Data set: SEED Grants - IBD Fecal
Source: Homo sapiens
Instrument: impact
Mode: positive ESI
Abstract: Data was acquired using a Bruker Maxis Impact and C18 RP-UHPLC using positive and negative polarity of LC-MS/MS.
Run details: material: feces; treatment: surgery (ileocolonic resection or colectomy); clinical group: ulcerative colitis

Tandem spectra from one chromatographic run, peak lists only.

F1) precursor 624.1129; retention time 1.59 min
{477.9893, 4},{540.0062, 10},{558.0169, 4},{622.0295, 100}

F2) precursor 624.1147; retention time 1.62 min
{477.9891, 4},{540.0057, 10},{558.0159, 4},{622.0292, 100}

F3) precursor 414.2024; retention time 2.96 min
{124.0746, 6},{138.0908, 37},{168.0640, 7},{200.0690, 10},{255.1115, 21},{256.1168, 5},{260.0914, 37},{261.0935, 6},{273.1226, 100},{274.1247, 18},{275.1000, 4},{277.1183, 15},{377.0822, 4}

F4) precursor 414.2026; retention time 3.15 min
{124.0739, 7},{138.0902, 49},{139.0904, 5},{168.0642, 13},{200.0697, 14},{255.1109, 27},{256.1162, 4},{257.0969, 6},{260.0916, 39},{261.0940, 5},{273.1229, 100},{274.1237, 20},{276.1058, 3},{277.1176, 25}

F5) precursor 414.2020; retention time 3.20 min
{124.0737, 5},{138.0905, 29},{168.0647, 6},{200.0689, 6},{255.1116, 25},{256.1126, 6},{260.0900, 17},{273.1222, 100},{274.1218, 10},{277.1165, 10}

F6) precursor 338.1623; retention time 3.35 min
{108.0418, 4},{136.0385, 11},{160.0510, 4},{160.0747, 46},{161.0782, 8},{173.0696, 9},{290.0645, 5},{308.0787, 4},{322.1179, 100},{323.1199, 11}

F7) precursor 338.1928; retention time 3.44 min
{124.0738, 24},{136.0733, 49},{160.0746, 48},{161.0616, 25},{163.0253, 23},{164.0680, 100},{174.0698, 21},{182.0800, 24},{183.0793, 25},{189.0405, 25},{207.0510, 32},{218.0957, 21},{233.0678, 54},{251.0783, 47},{277.1004, 35},{315.1551, 49},{322.1170, 97},{323.1180, 25}

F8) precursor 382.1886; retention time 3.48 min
{110.0688, 5},{180.0994, 6},{303.1438, 8},{305.1615, 5},{347.1023, 28},{347.1696, 6},{348.1070, 8},{349.1732, 6},{365.1136, 13},{379.6846, 13},{380.1845, 6},{382.1862, 100}

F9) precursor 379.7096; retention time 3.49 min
{189.0446, 92},{207.0518, 100},{251.0825, 65},{260.1095, 70},{357.1663, 98}

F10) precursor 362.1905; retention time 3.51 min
{133.0824, 11},{162.0641, 15},{207.0487, 12},{233.0694, 11},{251.0805, 13},{359.1809, 11},{359.6803, 22},{360.1759, 11},{362.1909, 100}

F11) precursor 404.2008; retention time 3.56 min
{139.0516, 5},{207.0528, 7},{233.0717, 6},{305.1558, 6},{347.1671, 8},{369.0860, 6},{375.1970, 5},{379.1877, 5},{393.2075, 8},{401.1913, 12},{401.6951, 22},{402.1917, 8},{404.2014, 100}

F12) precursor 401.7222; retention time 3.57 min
{133.9694, 35},{202.1007, 24},{227.1217, 26},{251.0783, 38},{260.1104, 52},{355.2005, 26},{356.1942, 26},{379.1820, 39},{382.1812, 44},{399.2099, 100},{400.2140, 47}

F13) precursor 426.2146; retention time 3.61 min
{99.0439, 2},{111.0431, 3},{133.0843, 2},{207.0501, 2},{251.0755, 2},{261.1267, 2},{282.1166, 2},{347.1628, 2},{349.1793, 2},{375.1992, 2},{391.1935, 7},{393.2052, 2},{401.1910, 2},{423.2054, 9},{423.7089, 14},{424.2120, 2},{424.7057, 2},{426.2131, 100}

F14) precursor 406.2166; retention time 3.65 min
{89.0584, 6},{189.0406, 4},{207.0534, 4},{233.0623, 4},{251.0782, 6},{277.0930, 5},{381.6977, 6},{387.0981, 5},{403.2053, 14},{403.7095, 18},{404.2029, 10},{404.7085, 10},{406.2161, 100}

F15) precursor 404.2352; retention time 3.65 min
{133.0840, 55},{161.0638, 56},{196.0853, 50},{218.0985, 56},{262.1226, 37},{277.0917, 44},{381.1942, 100},{381.6960, 52}

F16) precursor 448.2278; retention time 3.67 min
{99.0415, 2},{120.0800, 1},{207.0510, 2},{233.0681, 2},{277.0960, 2},{331.1783, 2},{349.1817, 2},{375.1955, 2},{391.1995, 2},{393.2094, 2},{419.2288, 2},{423.2055, 3},{435.2215, 2},{445.2207, 12},{445.7194, 14},{446.2226, 3},{448.2276, 100}

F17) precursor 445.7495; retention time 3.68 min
{133.0854, 54},{177.1080, 60},{205.0927, 83},{240.1129, 54},{347.1699, 53},{349.1806, 90},{407.1847, 62},{423.2024, 100},{435.2217, 72}

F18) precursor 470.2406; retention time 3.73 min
{133.0852, 1},{180.1011, 1},{420.1540, 10},{421.1615, 3},{435.2230, 2},{437.2223, 2},{438.1698, 5},{439.1666, 2},{467.2342, 11},{467.7327, 4},{468.2357, 2},{470.2419, 100}

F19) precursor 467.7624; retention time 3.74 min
{317.1152, 10},{391.1898, 11},{402.1455, 20},{420.1565, 100},{421.1637, 11},{438.1646, 39},{439.1721, 10}

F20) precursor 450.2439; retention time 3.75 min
{89.0597, 4},{177.1149, 2},{412.0872, 2},{425.2201, 3},{447.2307, 17},{447.7369, 7},{448.2313, 15},{448.7280, 5},{450.2432, 100}

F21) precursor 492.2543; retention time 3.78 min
{489.2394, 5},{489.7527, 7},{492.2536, 100}

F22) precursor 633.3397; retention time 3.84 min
{89.0607, 6},{131.0697, 1},{133.0831, 9},{151.0979, 2},{155.0719, 2},{177.1168, 2},{181.0871, 2},{195.1217, 2},{287.1487, 2},{349.1781, 2},{365.1387, 1},{393.2131, 2},{437.2395, 2},{481.2631, 2},{630.3311, 19},{630.8320, 13},{631.3353, 4},{633.3383, 100}

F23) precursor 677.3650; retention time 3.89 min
{111.0444, 1},{133.0834, 2},{177.1111, 1},{243.1223, 1},{305.1574, 2},{349.1825, 2},{393.2080, 3},{437.2339, 3},{481.2602, 1},{525.2877, 1},{569.3174, 1},{652.3421, 1},{652.8377, 1},{674.3557, 26},{674.8566, 19},{675.3552, 10},{677.3664, 100}

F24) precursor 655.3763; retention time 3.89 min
{89.0599, 70},{133.0854, 100},{134.0884, 20},{155.0670, 9},{157.0865, 10},{177.1117, 40},{195.1207, 16},{199.0954, 19},{239.1494, 9},{305.1568, 10},{331.1728, 11},{371.2253, 9},{375.2062, 11},{419.2291, 10},{437.2334, 8},{652.3442, 97},{652.8466, 47},{653.3443, 28}

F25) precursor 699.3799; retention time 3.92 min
{89.0592, 2},{133.0838, 3},{137.0608, 1},{175.0939, 1},{177.1103, 1},{287.1483, 1},{349.1838, 1},{393.2058, 2},{437.2345, 2},{481.2625, 2},{525.2911, 2},{569.3110, 1},{622.0275, 1},{696.3690, 24},{696.8712, 22},{697.3738, 9},{699.3781, 100}

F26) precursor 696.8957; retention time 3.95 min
{89.0584, 62},{111.0436, 16},{133.0841, 100},{137.0607, 16},{155.0692, 10},{177.1114, 26},{199.0961, 8},{219.1196, 9},{243.1230, 12},{287.1479, 13},{305.1667, 9},{393.2125, 15},{437.2432, 9},{525.2805, 14}

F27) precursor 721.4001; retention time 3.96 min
{89.0585, 2},{113.0578, 1},{133.0837, 6},{177.1107, 3},{243.1196, 1},{261.1289, 1},{287.1470, 1},{289.1480, 1},{305.1549, 1},{393.2080, 2},{437.2361, 2},{481.2626, 2},{525.2842, 2},{718.3829, 19},{718.8824, 18},{719.3843, 10},{719.8884, 3},{721.3915, 100}

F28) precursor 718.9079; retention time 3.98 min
{87.0405, 15},{89.0594, 50},{113.0574, 20},{131.0700, 13},{133.0855, 100},{137.0569, 17},{155.0681, 13},{175.0929, 15},{177.1103, 27},{221.1385, 15},{243.1207, 15},{305.1551, 14},{393.2139, 19},{437.2365, 22},{463.2443, 13},{481.2536, 27},{525.2866, 23},{569.3110, 13}

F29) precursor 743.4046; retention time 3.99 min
{89.0590, 4},{111.0454, 1},{133.0839, 7},{177.1101, 3},{180.1002, 4},{303.1694, 2},{349.1833, 2},{393.2055, 3},{437.2350, 3},{481.2614, 3},{525.2910, 2},{569.3148, 2},{613.3389, 2},{740.3946, 26},{740.8966, 18},{741.3978, 8},{741.9016, 3},{743.4036, 100}

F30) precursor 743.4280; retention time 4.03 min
{89.0575, 40},{133.0851, 100},{134.0895, 14},{155.0692, 18},{177.1116, 41},{180.1016, 26},{303.1671, 17},{331.1740, 12},{740.3948, 53},{740.8933, 40},{741.4016, 32},{741.9086, 13}

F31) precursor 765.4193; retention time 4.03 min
{89.0597, 5},{133.0847, 10},{134.0898, 2},{166.0887, 2},{175.0958, 2},{177.1071, 4},{349.1923, 2},{375.2022, 2},{437.2352, 3},{525.2813, 4},{526.2944, 2},{569.3144, 2},{622.0311, 2},{762.4098, 21},{762.9081, 17},{763.4073, 10},{763.9115, 3},{765.4182, 100}

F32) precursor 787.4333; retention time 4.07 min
{89.0586, 5},{133.0833, 8},{177.1090, 8},{180.1014, 2},{199.0990, 2},{393.2056, 2},{437.2348, 4},{481.2606, 3},{525.2921, 2},{569.3156, 3},{613.3366, 2},{784.4214, 15},{784.9299, 16},{785.4262, 11},{785.9177, 4},{787.4301, 100}

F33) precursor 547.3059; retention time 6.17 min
{135.1148, 11},{149.1272, 7},{339.2689, 10},{492.3096, 45},{493.3110, 16},{530.2818, 8},{532.3028, 100},{533.3013, 33}

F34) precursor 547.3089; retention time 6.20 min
{492.3132, 16},{520.2877, 11},{532.3039, 100},{533.3112, 17}

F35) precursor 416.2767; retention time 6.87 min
{337.2056, 5},{348.1897, 10},{398.2695, 100},{399.2745, 31},{400.2766, 8},{416.2807, 37}

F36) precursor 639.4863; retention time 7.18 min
{321.2110, 13},{322.2126, 3},{339.2203, 84},{340.2275, 13},{341.2218, 4},{357.2317, 100},{358.2328, 20},{375.2410, 42},{376.2429, 11},{639.4886, 30}

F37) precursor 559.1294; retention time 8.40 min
{559.1303, 100}

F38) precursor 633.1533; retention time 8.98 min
{149.0450, 4},{184.8860, 5},{223.0638, 4},{301.0636, 6},{357.0680, 6},{633.1503, 100}

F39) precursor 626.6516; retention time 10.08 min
{190.9012, 5},{394.9742, 3},{413.9842, 3},{456.9943, 3},{478.9886, 5},{541.0099, 12},{542.0140, 6},{559.0211, 5},{560.0208, 3},{622.0319, 4},{623.0320, 100},{624.0313, 71},{625.0366, 9}

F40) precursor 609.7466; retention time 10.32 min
{609.4123, 100},{609.7479, 100},{610.0826, 60}

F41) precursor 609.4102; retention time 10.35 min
{609.4143, 83},{609.7473, 100}

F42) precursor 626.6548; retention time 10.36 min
{190.9022, 5},{394.9726, 3},{413.9746, 4},{414.9756, 3},{415.9742, 4},{476.9947, 5},{477.9897, 6},{478.9863, 5},{540.0084, 6},{541.0084, 14},{542.0068, 6},{559.0189, 7},{560.0193, 3},{622.0280, 5},{623.0318, 100},{624.0345, 72},{625.0372, 8}

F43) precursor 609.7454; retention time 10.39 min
{609.4097, 89},{609.7462, 100},{610.0814, 48}

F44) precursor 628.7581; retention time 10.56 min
{190.9009, 9},{628.7597, 100}

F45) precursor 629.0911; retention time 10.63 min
{190.9003, 12},{629.0947, 100}

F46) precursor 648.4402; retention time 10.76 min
{647.4262, 4},{648.1094, 74},{648.4420, 100},{648.7764, 87}

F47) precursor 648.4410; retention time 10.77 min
{648.1060, 88},{648.4426, 100},{648.7750, 73}

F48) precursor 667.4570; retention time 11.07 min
{667.4554, 100},{667.7896, 92},{667.8672, 3}

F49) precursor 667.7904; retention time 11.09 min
{107.9671, 3},{284.8152, 3},{667.7882, 100}

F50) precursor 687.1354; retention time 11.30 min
{685.4331, 17},{687.1375, 100}

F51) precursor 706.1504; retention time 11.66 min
{90.9766, 10},{158.9621, 17},{226.9497, 36},{233.0217, 4},{294.9398, 6},{362.9255, 4},{706.1487, 100}
